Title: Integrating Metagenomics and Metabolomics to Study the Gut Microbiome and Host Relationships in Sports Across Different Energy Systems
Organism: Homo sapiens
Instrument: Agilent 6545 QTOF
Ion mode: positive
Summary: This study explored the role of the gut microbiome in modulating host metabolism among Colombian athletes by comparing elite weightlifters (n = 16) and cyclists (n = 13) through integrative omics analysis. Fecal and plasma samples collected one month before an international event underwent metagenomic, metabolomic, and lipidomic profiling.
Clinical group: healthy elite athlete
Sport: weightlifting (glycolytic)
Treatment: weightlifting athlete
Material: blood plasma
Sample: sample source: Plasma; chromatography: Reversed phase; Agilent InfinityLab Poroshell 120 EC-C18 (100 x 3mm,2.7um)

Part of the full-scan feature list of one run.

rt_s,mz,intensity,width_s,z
1106,243.006,2.2e3,14,-
1106,781.564,1.5e3,9,-
1106,174.008,1.3e3,16,-
1106,396.966,1.2e3,25,-
1107,112.100,2.5e3,17,-
1107,549.417,1.9e3,11,-
1107,400.936,1.7e3,20,-
1108,82.945,1.3e3,15,-
1112,899.498,1.2e3,28,-
1113,90.957,1.5e3,8,-
1118,80.993,1.3e3,10,-
1119,73.938,2.1e3,10,-
1119,121.072,1.2e3,47,-
1121,72.954,6.3e3,15,-
1127,108.913,1.2e3,37,-
1127,279.804,1.1e3,15,-
1127,129.957,1.1e3,7,-
1130,90.957,3.0e3,15,-
1131,525.715,1.7e3,37,-
1132,100.945,2.0e3,6,-
1132,570.710,1.2e3,8,-
1133,128.951,7.7e3,62,-
1133,470.811,1.2e3,25,-
1135,189.865,1.5e3,29,-
1135,597.645,1.3e3,29,-
1136,454.787,2.6e3,39,1
1136,361.793,1.8e3,63,-
1136,471.795,1.6e3,24,-
1136,205.860,1.3e3,22,-
1137,96.961,2.4e3,18,-
1138,424.831,2.6e3,15,-
1139,408.787,7.7e3,36,1
1139,316.796,2.1e3,21,-
1139,307.799,1.7e3,16,-
1139,262.856,1.5e3,31,-
1139,168.926,1.4e3,7,-
1139,409.788,1.2e3,44,-
1139,167.917,1.2e3,25,-
1140,87.924,8.2e3,63,-
1140,105.945,2.2e3,23,-
1140,480.716,2.0e3,44,-
1140,89.950,1.9e3,67,-
1140,334.788,1.2e3,16,-
1140,319.794,1.2e3,55,-
1141,451.789,4.1e3,37,-
1141,180.888,1.6e3,20,-
1141,435.721,1.4e3,19,-
1141,98.970,1.3e3,10,-
1141,568.642,1.2e3,13,-
1142,406.792,2.3e3,32,-
1142,379.784,1.9e3,24,-
1142,178.922,1.6e3,18,-
1142,512.821,1.2e3,34,-
1143,99.967,6.5e3,36,-
1143,113.974,1.6e3,11,-
1143,442.842,1.4e3,6,-
1143,101.950,1.3e3,14,-
1145,100.932,3.3e3,56,-
1145,69.934,2.7e3,37,-
1145,379.833,2.2e3,22,-
1145,70.950,1.4e3,32,-
1145,347.818,1.3e3,10,-
1146,235.870,3.7e3,60,-
1148,364.792,1.4e3,53,-
1148,177.885,1.1e3,20,-
1149,141.959,1.7e3,8,-
1150,71.949,4.2e3,73,-
1150,57.935,1.8e3,43,-
1150,284.808,1.3e3,6,-
1150,117.959,1.3e3,5,-
1153,90.903,1.5e3,7,-
1155,189.877,1.3e3,8,-
1155,159.876,1.2e3,7,-
1156,247.863,1.1e3,4,-
1158,90.974,2.5e3,19,-
1158,102.955,1.8e3,9,-
1159,90.957,5.3e3,5,-
1160,97.933,2.1e3,35,-
1160,296.808,1.3e3,42,-
1161,112.956,3.0e3,30,-
1162,144.867,2.4e3,47,-
1162,312.802,1.6e3,58,-
1163,102.091,1.4e3,11,-
1163,104.947,1.2e3,9,-
1163,159.874,1.2e3,13,-
1164,318.791,7.3e3,62,-
1164,177.864,4.1e3,56,-
1164,170.867,1.5e3,8,-
1164,105.963,1.3e3,71,-
1165,509.719,4.8e3,24,1
1165,178.872,3.8e3,36,-
1165,105.954,2.8e3,68,-
1165,87.944,1.9e3,45,-
1165,230.890,1.5e3,27,-
1165,191.875,1.3e3,21,-
1166,73.938,8.0e3,55,-
1166,179.880,5.8e3,50,-
1166,91.948,2.1e3,23,-
1166,251.810,2.0e3,56,-
1166,195.875,1.7e3,17,-
1166,247.864,1.6e3,15,-
1166,131.974,1.4e3,31,-
1166,177.886,1.3e3,10,-
1166,453.729,1.2e3,21,-
1166,285.815,1.2e3,9,-
1167,91.955,3.3e3,39,-
1167,107.950,2.8e3,40,-
1167,334.836,2.3e3,30,-
1167,141.958,1.6e3,19,-
1167,246.891,1.2e3,26,-
1168,161.870,6.6e3,50,-
1168,90.957,6.2e3,7,-
1168,115.943,4.3e3,24,-
1168,79.942,3.9e3,26,-
1168,480.766,2.5e3,22,-
1168,236.877,1.6e3,9,-
1168,97.969,1.5e3,29,-
1168,496.711,1.3e3,17,-
1168,114.967,1.1e3,24,-
1169,218.867,6.8e3,31,1
1169,81.955,3.3e3,35,-
1169,196.883,2.6e3,35,-
1169,103.940,2.1e3,7,-
1169,122.964,1.7e3,25,-
1169,190.886,1.6e3,15,-
1169,106.953,1.4e3,20,-
1169,160.882,1.2e3,17,-
1170,172.862,7.9e3,27,-
1170,100.948,5.4e3,32,-
1170,101.950,1.8e3,14,-
1170,435.719,1.7e3,24,-
1170,83.941,1.7e3,24,-
1170,160.862,1.7e3,37,-
1170,246.879,1.6e3,5,-
1170,294.792,1.2e3,50,-
1170,175.869,1.1e3,17,-
1171,81.947,4.0e3,5,-
1171,244.867,2.2e3,22,-
1171,143.859,2.1e3,33,-
1171,74.945,1.7e3,40,-
1171,89.966,1.4e3,27,-
1171,98.971,1.3e3,7,-
1171,125.927,1.2e3,22,-
1171,324.802,1.2e3,38,-
1172,56.942,4.3e3,34,-
1172,86.937,3.8e3,27,-
1172,82.938,1.8e3,26,-
1172,159.854,1.4e3,23,-
1173,100.956,4.3e3,52,-
1173,162.877,4.2e3,55,-
1173,208.883,4.1e3,32,-
1173,206.917,3.9e3,33,-
1173,88.942,3.8e3,62,-
1173,188.877,2.5e3,21,-
1173,197.890,1.8e3,28,-
1173,202.872,1.4e3,50,-
1174,130.966,3.8e3,53,-
1174,111.968,1.5e3,27,-
1175,74.953,2.7e3,17,-
1175,101.940,2.1e3,7,-
1175,217.860,2.0e3,9,-
1175,207.875,1.4e3,8,-
1176,88.952,7.4e3,59,-
1176,87.936,1.3e3,32,-
1176,206.888,1.2e3,8,-
1177,118.943,4.5e3,85,-
1177,70.958,2.2e3,44,-
1177,201.865,1.9e3,6,-
1177,121.063,1.7e3,5,-
1178,507.723,1.3e3,28,-
1179,109.944,2.2e3,25,-
1179,113.984,1.6e3,39,-
1179,81.947,2.8e3,16,-
1179,53.939,1.8e3,26,-
1179,246.879,1.2e3,11,-
1180,190.885,1.8e3,13,-
1181,91.949,2.2e3,13,-
1182,101.947,1.2e3,14,-
1183,102.954,1.4e3,15,-
1184,101.951,1.4e3,10,-
1184,112.100,1.3e3,5,-
1185,115.962,1.8e3,5,-
1186,90.957,4.2e3,28,-
1186,75.974,1.4e3,13,-
1187,90.974,2.1e3,43,-
1189,170.914,1.8e3,45,-
1189,84.946,1.3e3,10,-
1192,99.976,2.4e3,24,-
1192,58.999,1.6e3,9,-
1193,121.064,1.6e3,27,-
1193,136.909,1.2e3,12,-
1194,83.930,1.2e3,14,-
1197,154.919,1.2e3,12,-
1201,81.946,1.2e3,12,-
1204,105.946,1.4e3,27,-
1206,222.113,1.6e3,10,-
1210,168.925,1.5e3,15,-
1214,156.975,1.2e3,8,-
1215,136.908,1.1e3,32,-
1216,408.789,1.1e3,9,-
1218,96.938,1.3e3,12,-
1222,97.008,2.0e3,31,-
1223,100.944,1.4e3,9,-
1224,67.999,1.3e3,18,-
1227,73.954,1.8e3,45,-
1235,346.009,1.3e3,6,-
1235,79.006,1.3e3,75,-
1238,108.914,1.3e3,8,-
1242,88.942,1.5e3,47,-
1242,121.072,1.3e3,25,-
1243,67.999,1.5e3,15,-
1245,102.013,1.3e3,7,-
1246,86.937,1.5e3,5,-
1248,98.950,1.2e3,4,-
1249,100.948,1.4e3,13,-
1250,119.089,1.4e3,13,-
1256,102.013,1.3e3,11,-
1258,122.054,1.4e3,15,-
1258,58.998,1.1e3,5,-
1267,100.943,1.7e3,17,-
1269,77.038,1.1e3,8,-
1270,100.948,1.1e3,6,-
1273,959.964,1.5e3,66,-
1278,99.958,2.3e3,51,-
1284,119.049,1.1e3,13,-
1285,67.998,1.5e3,13,-
1298,121.072,1.2e3,50,-
1302,100.948,1.2e3,10,-
1304,122.054,1.1e3,18,-
1305,102.013,1.3e3,8,-
1307,103.939,1.3e3,8,-
1309,101.941,1.5e3,5,-
